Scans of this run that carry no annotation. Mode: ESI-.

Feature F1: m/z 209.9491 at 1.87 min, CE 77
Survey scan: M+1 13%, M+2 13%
m/z (Th)  Relative
61.9883  100
124.9715  1
209.9490  28

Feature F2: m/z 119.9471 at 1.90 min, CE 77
m/z (Th)  Relative
45.9934  3
61.9883  100
79.9574  18
91.0585  8
92.0506  1
119.9470  5

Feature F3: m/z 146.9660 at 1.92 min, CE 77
m/z (Th)  Relative
45.9935  3
61.9884  100
146.9660  2

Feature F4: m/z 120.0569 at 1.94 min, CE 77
m/z (Th)  Relative
45.9935  4
61.9883  100
77.9695  1
79.9574  19
91.0586  7
92.0505  1
120.0569  66

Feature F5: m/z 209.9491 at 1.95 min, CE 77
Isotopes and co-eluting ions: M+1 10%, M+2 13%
m/z (Th)  Relative
61.9884  100
154.9475  2
209.9491  24

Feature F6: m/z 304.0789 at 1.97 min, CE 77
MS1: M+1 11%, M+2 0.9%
m/z (Th)  Relative
59.0139  4
61.9883  100
233.0270  2
286.9170  2

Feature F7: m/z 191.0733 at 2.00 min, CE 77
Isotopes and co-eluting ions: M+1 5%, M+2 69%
m/z (Th)  Relative
59.0139  3
60.9751  1
61.0102  2
71.0139  6
76.9700  1
89.0245  2
101.0416  10
115.9208  2
117.0365  98
124.0074  2
144.9966  1
146.9588  5
172.9912  3
173.0626  2
191.0732  100

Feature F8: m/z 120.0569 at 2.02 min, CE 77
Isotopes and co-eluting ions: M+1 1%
m/z (Th)  Relative
53.0009  1
60.9886  1
61.9884  17
74.0719  1
76.9702  1
79.9574  48
87.8638  1
91.0586  11
92.0507  4
93.0347  2
115.1054  1
120.0570  100

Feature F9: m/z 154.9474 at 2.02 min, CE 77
m/z (Th)  Relative
40.0193  1
59.0139  29
76.9701  20
85.0043  1
94.9807  3
111.0007  8
111.0452  1
111.0817  1
136.9369  1
154.9474  100

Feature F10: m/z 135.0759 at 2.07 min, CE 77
m/z (Th)  Relative
41.9986  4
61.9746  2
62.9720  18
65.0146  6
65.9986  2
66.0098  7
78.9669  4
79.9574  3
80.9653  3
85.0069  2
89.0431  2
91.0494  2
91.0554  6
92.0254  5
93.0208  2
97.0245  2
106.0777  3
107.0502  3
108.0218  4
108.0455  3
109.9421  100
135.0760  90

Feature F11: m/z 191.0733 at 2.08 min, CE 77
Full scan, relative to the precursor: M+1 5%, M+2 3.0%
m/z (Th)  Relative
59.0138  3
61.0101  1
71.0139  6
89.0244  2
101.0416  9
115.9207  1
117.0365  100
146.9590  2
172.9911  2
173.0627  2
191.0732  98

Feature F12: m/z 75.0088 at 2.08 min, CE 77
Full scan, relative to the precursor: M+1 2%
m/z (Th)  Relative
72.9932  2
75.0088  100

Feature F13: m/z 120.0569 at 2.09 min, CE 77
m/z (Th)  Relative
45.9935  3
60.9886  1
61.9884  18
65.0146  1
79.9574  42
89.9656  2
91.0586  11
92.0506  1
93.0344  2
97.9805  1
113.0151  1
120.0570  100

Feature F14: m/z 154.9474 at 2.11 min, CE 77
m/z (Th)  Relative
40.0193  1
41.9985  1
59.0139  33
76.9701  22
85.0044  1
94.9807  2
111.0008  7
111.0816  2
136.9369  1
154.9475  100

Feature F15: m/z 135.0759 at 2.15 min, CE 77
m/z (Th)  Relative
41.9985  2
49.0676  1
61.9883  2
62.9720  9
65.0145  4
66.0098  9
71.0138  4
79.9571  2
80.9652  2
85.0295  2
91.0553  3
92.0255  4
92.0508  2
106.0776  3
107.0504  2
109.9421  100
135.0760  84

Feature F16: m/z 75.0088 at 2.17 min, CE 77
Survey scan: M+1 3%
m/z (Th)  Relative
72.9932  2
75.0088  100

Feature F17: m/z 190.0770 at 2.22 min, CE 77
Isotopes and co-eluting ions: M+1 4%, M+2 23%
m/z (Th)  Relative
59.0139  4
61.0103  1
71.0139  7
76.9701  2
79.9574  11
89.0244  2
97.0408  2
101.0416  8
115.9208  1
117.0366  100
118.9804  1
121.0295  1
124.0075  3
146.9588  3
172.9913  4
173.0623  2

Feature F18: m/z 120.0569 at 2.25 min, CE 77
m/z (Th)  Relative
45.9935  4
61.9884  100
70.0300  2
75.1022  1
77.9695  3
79.9574  44
91.0585  8
93.0346  8
108.0218  3
120.0570  75

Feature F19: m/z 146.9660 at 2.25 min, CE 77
m/z (Th)  Relative
45.9935  3
61.9884  100
146.9660  2

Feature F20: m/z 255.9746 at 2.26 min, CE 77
m/z (Th)  Relative
57.9757  1
59.0139  2
61.9884  5
76.9700  2
77.9696  1
79.9574  10
96.9601  26
154.9475  1
155.9471  6
170.9969  100
173.9575  2

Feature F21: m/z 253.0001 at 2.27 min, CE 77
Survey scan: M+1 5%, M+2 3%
m/z (Th)  Relative
57.9757  5
59.0139  5
60.9752  1
61.9883  4
79.9573  11
96.9601  31
132.9964  7
170.9969  100
209.1548  1
235.0107  2

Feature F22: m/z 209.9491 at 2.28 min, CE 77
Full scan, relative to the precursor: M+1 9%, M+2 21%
m/z (Th)  Relative
61.9884  100
76.9701  1
154.9474  5
209.9491  23

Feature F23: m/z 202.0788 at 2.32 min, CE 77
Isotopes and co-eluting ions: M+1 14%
m/z (Th)  Relative
59.0139  13
121.0296  100
121.0886  2
137.9408  1

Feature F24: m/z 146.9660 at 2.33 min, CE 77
m/z (Th)  Relative
45.9935  3
61.9884  100
146.9661  1

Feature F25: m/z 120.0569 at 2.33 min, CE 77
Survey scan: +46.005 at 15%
m/z (Th)  Relative
45.9934  3
61.9884  100
67.0614  1
70.0298  2
77.9695  2
79.9574  29
91.0586  4
93.0345  5
108.0218  3
109.8978  1
120.0569  33

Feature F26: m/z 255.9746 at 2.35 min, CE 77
m/z (Th)  Relative
57.9757  4
59.0138  2
61.9883  7
76.9701  3
77.9696  1
79.9574  11
96.9601  27
154.9474  2
155.9469  7
170.9969  100
173.9573  3
238.9506  2

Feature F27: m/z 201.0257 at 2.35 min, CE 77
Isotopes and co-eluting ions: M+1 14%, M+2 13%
m/z (Th)  Relative
48.9974  2
55.0125  1
59.0139  11
117.9287  2
121.0295  100
137.9406  1

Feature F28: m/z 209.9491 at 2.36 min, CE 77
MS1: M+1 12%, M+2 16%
m/z (Th)  Relative
61.9884  100
107.9264  1
154.9476  3
209.9491  28

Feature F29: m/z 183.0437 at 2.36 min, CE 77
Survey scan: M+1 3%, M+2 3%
m/z (Th)  Relative
43.0019  1
57.0345  1
61.9883  3
68.9958  5
75.0556  1
79.9574  59
80.9652  8
94.0299  1
106.9809  12
112.9857  9
117.0661  2
119.0819  4
124.0074  3
183.0436  100

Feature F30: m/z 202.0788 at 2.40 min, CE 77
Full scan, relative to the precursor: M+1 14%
m/z (Th)  Relative
59.0139  8
117.9286  1
121.0295  100

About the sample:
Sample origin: Mus musculus
Mass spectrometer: Thermo orbitrap exploris 240
Study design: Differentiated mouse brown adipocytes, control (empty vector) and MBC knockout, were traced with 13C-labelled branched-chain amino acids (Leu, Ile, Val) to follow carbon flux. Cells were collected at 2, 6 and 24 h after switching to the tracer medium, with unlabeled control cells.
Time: 6 h
Genotype: MBC knockout
Treatment: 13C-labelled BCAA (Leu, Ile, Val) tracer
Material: differentiated brown adipocytes
Run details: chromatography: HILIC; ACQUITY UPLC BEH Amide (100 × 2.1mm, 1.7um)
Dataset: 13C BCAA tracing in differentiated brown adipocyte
